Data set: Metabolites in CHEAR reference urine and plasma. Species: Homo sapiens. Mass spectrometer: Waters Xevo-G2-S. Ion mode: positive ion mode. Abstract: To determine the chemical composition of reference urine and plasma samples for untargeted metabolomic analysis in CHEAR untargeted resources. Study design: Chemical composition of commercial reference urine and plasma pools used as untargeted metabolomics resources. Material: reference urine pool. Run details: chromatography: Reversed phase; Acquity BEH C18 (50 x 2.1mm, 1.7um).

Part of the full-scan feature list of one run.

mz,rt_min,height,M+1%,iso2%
292.007,0.11,2.1e2,-,-
297.029,0.11,1.5e2,-,-
149.059,0.12,2.7e2,-,-
130.065,0.14,1.1e3,-,-
161.091,0.17,3.6e2,-,-
365.135,0.19,6.4e2,-,-
141.951,0.19,3.2e2,-,-
158.001,0.19,3.1e2,-,-
275.052,0.21,1.1e3,-,-
140.074,0.21,3.6e2,-,-
296.031,0.22,1.0e3,-,-
462.860,0.28,9.9e2,-,-
156.042,0.28,4.7e2,-,-
256.007,0.31,3.5e2,-,-
164.932,0.35,1.2e3,-,-
382.867,0.35,1.1e3,-,-
180.901,0.35,7.4e2,-,-
232.146,0.35,6.8e2,-,-
219.043,0.35,6.7e2,-,-
278.877,0.35,6.0e2,-,-
158.921,0.35,4.0e2,-,-
327.981,0.35,3.5e2,-,-
219.048,0.36,6.9e2,-,-
144.068,0.36,5.6e2,-,-
210.940,0.36,4.2e2,-,-
166.068,0.36,4.0e2,-,-
217.112,0.36,2.4e2,-,-
237.038,0.38,6.1e2,-,-
94.067,0.38,5.7e2,-,-
59.052,0.38,5.7e2,-,-
111.043,0.38,2.7e2,-,-
252.985,0.38,2.0e2,-,-
252.967,0.40,6.4e2,-,-
59.049,0.40,5.6e2,-,-
311.998,0.40,5.5e2,-,-
262.896,0.40,5.4e2,-,-
200.105,0.40,4.5e2,-,-
230.146,0.40,3.7e2,-,-
117.096,0.40,2.8e2,-,-
143.080,0.40,2.7e2,-,-
